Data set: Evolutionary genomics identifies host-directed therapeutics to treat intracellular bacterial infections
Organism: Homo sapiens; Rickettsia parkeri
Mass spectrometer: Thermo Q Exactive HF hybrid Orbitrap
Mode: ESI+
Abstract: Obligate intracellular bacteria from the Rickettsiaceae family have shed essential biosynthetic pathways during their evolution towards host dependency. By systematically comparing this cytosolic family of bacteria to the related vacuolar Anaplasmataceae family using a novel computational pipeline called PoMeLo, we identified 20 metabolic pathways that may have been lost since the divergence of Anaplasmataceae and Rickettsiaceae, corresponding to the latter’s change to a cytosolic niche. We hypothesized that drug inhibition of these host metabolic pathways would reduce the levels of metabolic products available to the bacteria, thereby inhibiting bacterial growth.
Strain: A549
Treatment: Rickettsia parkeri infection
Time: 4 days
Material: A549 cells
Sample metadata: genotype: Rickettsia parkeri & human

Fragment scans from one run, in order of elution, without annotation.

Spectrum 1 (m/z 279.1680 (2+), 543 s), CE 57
                  m/z    relative abundance
-------------------------------------------
              70.0652                 1.000
             279.1683                 0.382
              84.0808                 0.345
              86.0965                 0.106
             129.1022                 0.103
             130.0865                 0.086
             460.2771                 0.077
             199.1080                 0.071
             227.1022                 0.066
             147.1130                 0.064
              84.0444                 0.057
             340.1874                 0.048
             149.0235                 0.042
             331.2332                 0.040

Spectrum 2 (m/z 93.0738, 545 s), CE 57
                  m/z    relative abundance
-------------------------------------------
              93.0735                 1.000
              63.6486                 0.503

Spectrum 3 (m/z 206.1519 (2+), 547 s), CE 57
                  m/z    relative abundance
-------------------------------------------
             206.1519                 1.000
              58.0653                 0.295
              84.0808                 0.272
              70.0652                 0.200
             241.1542                 0.082
              60.0810                 0.070
              56.0496                 0.030
             184.1565                 0.028
             128.1070                 0.028
             183.1485                 0.025
             171.0479                 0.021
             138.0911                 0.021
              85.0477                 0.020
             148.0608                 0.020
              67.0543                 0.018
              69.0334                 0.018
              59.0730                 0.017
             143.1543                 0.016
              84.0445                 0.016
              98.0962                 0.015
             240.1708                 0.013
             116.0530                 0.012

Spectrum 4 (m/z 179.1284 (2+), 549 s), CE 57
                  m/z    relative abundance
-------------------------------------------
              84.0808                 1.000
              70.0652                 0.589
             179.1286                 0.453
              76.0216                 0.408
             228.1705                 0.391
             229.1546                 0.295
             147.6125                 0.241
              58.0654                 0.229
              67.0544                 0.219
             152.0705                 0.208
              58.9951                 0.190
              92.0782                 0.180
              96.0807                 0.163
              85.0648                 0.145
             340.2234                 0.136
              97.0887                 0.122
             116.0163                 0.115
             162.0216                 0.091
             183.1492                 0.086
              60.0810                 0.080
             169.0969                 0.076
              59.0731                 0.072

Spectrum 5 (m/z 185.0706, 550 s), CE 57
                  m/z    relative abundance
-------------------------------------------
              87.0997                 1.000
              98.9842                 0.623
             124.9998                 0.511
             126.0032                 0.316
              72.0763                 0.238
              61.0843                 0.141
              60.0810                 0.102
              71.0730                 0.073
             105.1104                 0.051
              57.0530                 0.042

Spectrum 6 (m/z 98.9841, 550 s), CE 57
                  m/z    relative abundance
-------------------------------------------
              98.9842                 1.000
              80.9737                 0.005

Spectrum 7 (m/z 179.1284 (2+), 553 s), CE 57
                  m/z    relative abundance
-------------------------------------------
              84.0808                 1.000
              70.0652                 0.564
             179.1287                 0.420
             228.1706                 0.392
             229.1543                 0.318
             152.0705                 0.314
             147.6128                 0.278
              67.0543                 0.265
              58.0653                 0.191
              76.0215                 0.174
              96.0807                 0.167
             340.2241                 0.161
              85.0649                 0.151
              92.0786                 0.122
              60.0809                 0.121
              97.0887                 0.109
             124.0756                 0.100
              58.9951                 0.088
              59.0731                 0.088
             169.0971                 0.086
             183.1490                 0.075
             142.0864                 0.071

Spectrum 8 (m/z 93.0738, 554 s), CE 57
                  m/z    relative abundance
-------------------------------------------
              93.0743                 1.000
              66.5575                 0.797
              88.3255                 0.772
              91.0480                 0.707
              51.2098                 0.706
              65.4827                 0.676
              56.6326                 0.637

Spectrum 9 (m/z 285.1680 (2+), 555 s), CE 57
                  m/z    relative abundance
-------------------------------------------
              70.0652                 1.000
             285.1685                 0.289
              84.0808                 0.153
             199.1077                 0.082
             343.2322                 0.076
             227.1019                 0.072
             147.1128                 0.062
             129.1022                 0.058
              72.0809                 0.057
             169.1335                 0.052
             130.0865                 0.048

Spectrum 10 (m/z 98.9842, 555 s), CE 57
                  m/z    relative abundance
-------------------------------------------
              98.9842                 1.000

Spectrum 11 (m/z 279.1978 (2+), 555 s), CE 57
                  m/z    relative abundance
-------------------------------------------
             279.1977                 1.000
              70.0652                 0.703
              86.0965                 0.163
              60.0558                 0.125
             270.6841                 0.067
             175.1189                 0.064
             112.0869                 0.060
             116.0706                 0.035
             149.0232                 0.031
              71.0491                 0.028

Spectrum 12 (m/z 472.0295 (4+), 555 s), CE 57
                  m/z    relative abundance
-------------------------------------------
             472.0302                 1.000
             292.2018                 0.301
             328.1937                 0.256
             183.1492                 0.231
             498.2620                 0.197
             136.0754                 0.173
             256.6837                 0.156
             292.7028                 0.131
             554.8052                 0.130
             555.3046                 0.117
             498.7644                 0.095
             550.3363                 0.093
             618.8552                 0.093
             649.4078                 0.088
             328.6963                 0.075
             451.2662                 0.072
             306.2171                 0.070
             619.3508                 0.067
             484.2676                 0.062
             279.6867                 0.055
             175.1192                 0.053
             257.1849                 0.052

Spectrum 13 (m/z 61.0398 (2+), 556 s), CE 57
                  m/z    relative abundance
-------------------------------------------
              61.0398                 1.000
             104.9074                 0.039
              71.2518                 0.036

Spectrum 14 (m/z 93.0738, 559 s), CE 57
                  m/z    relative abundance
-------------------------------------------
              77.8069                 1.000
              51.8213                 0.968
              60.7033                 0.881
              65.0222                 0.821
              63.6016                 0.803

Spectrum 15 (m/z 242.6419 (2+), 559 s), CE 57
                  m/z    relative abundance
-------------------------------------------
             242.6420                 1.000
              84.0808                 0.695
              58.0654                 0.595
              88.0393                 0.502
             240.1708                 0.373
             185.1289                 0.213
             306.2163                 0.187
              67.0543                 0.169
             134.0449                 0.165
              70.0651                 0.126
              74.0236                 0.111
             369.2509                 0.107
             153.6121                 0.106
             234.1286                 0.097
              98.0782                 0.096
             351.2383                 0.092
             128.1073                 0.071
             334.2108                 0.071
              56.0496                 0.064
             197.6441                 0.059
             195.1488                 0.056
             116.0338                 0.048

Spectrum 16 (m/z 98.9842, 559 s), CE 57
                  m/z    relative abundance
-------------------------------------------
              98.9842                 1.000

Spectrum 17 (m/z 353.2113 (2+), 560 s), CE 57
                  m/z    relative abundance
-------------------------------------------
             353.2112                 1.000
              70.0652                 0.207
             120.0808                 0.160
              71.0604                 0.059
             115.0869                 0.036
             203.1499                 0.031
             660.3517                 0.026
              71.0492                 0.023
             103.0545                 0.019
             112.0872                 0.017
             116.0703                 0.017
              95.0606                 0.016
             309.6716                 0.014
             155.0819                 0.014
              88.0872                 0.013
             121.0850                 0.013
             411.5801                 0.012
              93.5690                 0.012
             205.6989                 0.012
             255.0421                 0.011
              88.2993                 0.011
             252.0777                 0.011

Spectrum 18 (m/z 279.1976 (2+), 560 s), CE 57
                  m/z    relative abundance
-------------------------------------------
              70.0652                 1.000
             279.1976                 0.922
              86.0964                 0.218
              60.0557                 0.209
             149.0237                 0.165
             270.6841                 0.081
             175.1191                 0.074
             112.0869                 0.065
              71.0491                 0.065
             116.0702                 0.058
             219.0513                 0.046
             242.1985                 0.040

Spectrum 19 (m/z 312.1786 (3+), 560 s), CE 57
                  m/z    relative abundance
-------------------------------------------
             312.1786                 1.000
              70.0652                 0.656
             120.0808                 0.178
              71.0604                 0.112
              71.0493                 0.072
             115.0867                 0.066
             203.1501                 0.059
              95.0604                 0.054
             112.0866                 0.046
             253.6636                 0.039
             103.0540                 0.035
             445.2354                 0.034
              88.0871                 0.034
             350.2176                 0.032
              88.0393                 0.029
             306.5108                 0.028

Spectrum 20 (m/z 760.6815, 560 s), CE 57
                  m/z    relative abundance
-------------------------------------------
             760.6798                 1.000
             758.3141                 0.075
             753.5457                 0.052
             758.7996                 0.051
             758.5505                 0.047
             758.4294                 0.043
             751.5464                 0.041
             755.1751                 0.038
             754.9238                 0.038
             755.3000                 0.038
             758.6785                 0.033
             754.5520                 0.029
             736.9177                 0.024
             742.1366                 0.024
             746.0445                 0.021
             477.2259                 0.021
             740.2452                 0.020
             745.5627                 0.020
             719.3517                 0.018
             707.3645                 0.018

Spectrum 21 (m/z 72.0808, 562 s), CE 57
                  m/z    relative abundance
-------------------------------------------
              72.0808                 1.000
              55.0544                 0.020

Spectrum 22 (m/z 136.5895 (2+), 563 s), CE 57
                  m/z    relative abundance
-------------------------------------------
              70.0652                 1.000
             175.1187                 0.115
              60.0558                 0.088
             116.0706                 0.075

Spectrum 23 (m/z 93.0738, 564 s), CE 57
                  m/z    relative abundance
-------------------------------------------
              93.0737                 1.000
              74.0003                 0.670

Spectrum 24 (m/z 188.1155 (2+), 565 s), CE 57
                  m/z    relative abundance
-------------------------------------------
              84.0444                 1.000
             183.1490                 0.580
             100.5915                 0.528
             133.5968                 0.430
             102.0549                 0.418
             117.1022                 0.412
             165.1127                 0.380
              58.0653                 0.332
             188.1156                 0.278
              56.0497                 0.255
             130.0497                 0.229
             169.0970                 0.200
             100.0756                 0.192
              60.0809                 0.188
             228.1705                 0.172
             246.1809                 0.167
             156.1073                 0.157
              59.0732                 0.119
              84.0807                 0.110
              82.0651                 0.106
             179.1100                 0.090
              85.0284                 0.086

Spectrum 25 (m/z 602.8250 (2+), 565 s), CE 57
                  m/z    relative abundance
-------------------------------------------
             602.8253                 1.000
              84.0808                 0.680
             136.0757                 0.368
              84.0444                 0.283
             129.1024                 0.238
              91.0543                 0.235
             529.7920                 0.113
             115.0865                 0.112
             119.0492                 0.094
             126.1025                 0.081
             130.0499                 0.067
             147.0767                 0.054
             594.3119                 0.039
             154.0971                 0.036
             831.4116                 0.032
             166.0973                 0.030
             246.1447                 0.030
             959.5139                 0.028

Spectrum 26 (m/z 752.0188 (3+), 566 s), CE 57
                  m/z    relative abundance
-------------------------------------------
             820.9074                 1.000
             821.4077                 0.764
             856.4252                 0.514
             856.9269                 0.492
             763.8854                 0.460
             472.1676                 0.451
             543.2046                 0.393
             764.3865                 0.393
             792.3968                 0.327
             792.8959                 0.295
             821.9078                 0.281
             344.1084                 0.272
             920.4561                 0.251
             920.9542                 0.232
             415.1457                 0.226
             155.0815                 0.209
             857.4269                 0.168
             614.2336                 0.159
             231.0610                 0.139
             229.0815                 0.137
             212.1029                 0.129
             746.3467                 0.120

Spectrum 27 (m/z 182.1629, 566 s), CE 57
                  m/z    relative abundance
-------------------------------------------
              77.1091                 1.000
             182.1630                 0.476
              60.0558                 0.255
             123.1145                 0.200
             137.1417                 0.082
             165.1368                 0.048
              76.1029                 0.047

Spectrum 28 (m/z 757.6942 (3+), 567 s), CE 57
                  m/z    relative abundance
-------------------------------------------
             820.9073                 1.000
             821.4075                 0.803
             856.4244                 0.566
             856.9271                 0.514
             543.2040                 0.485
             763.8847                 0.450
             472.1683                 0.442
             792.3965                 0.397
             764.3870                 0.378
             792.8958                 0.334
             821.9063                 0.302
             920.9562                 0.296
             920.4548                 0.270
             344.1086                 0.263
             415.1450                 0.221
             857.4240                 0.195
             614.2292                 0.169
             746.3510                 0.141
             921.4592                 0.135
             231.0616                 0.134
             764.8861                 0.122
             229.0819                 0.116

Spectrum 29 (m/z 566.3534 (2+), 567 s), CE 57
                  m/z    relative abundance
-------------------------------------------
             566.3531                 1.000
              98.0601                 0.118
             341.2283                 0.096
             112.0869                 0.094
             169.1080                 0.083
              88.0872                 0.080
             313.2344                 0.060
             126.0547                 0.052
             203.1505                 0.050
             197.1033                 0.046
             155.0815                 0.039
             115.0868                 0.033
             127.0866                 0.027
             167.1183                 0.023
             197.1410                 0.022
             323.2073                 0.020
             195.1126                 0.018
             543.8268                 0.017
             387.5858                 0.016
             480.7184                 0.016
             152.0830                 0.015
             180.4384                 0.015

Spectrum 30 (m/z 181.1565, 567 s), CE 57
                  m/z    relative abundance
-------------------------------------------
              76.1028                 1.000
             181.1566                 0.533
              60.0558                 0.286
             122.1083                 0.203
             136.1352                 0.080
             164.1302                 0.069
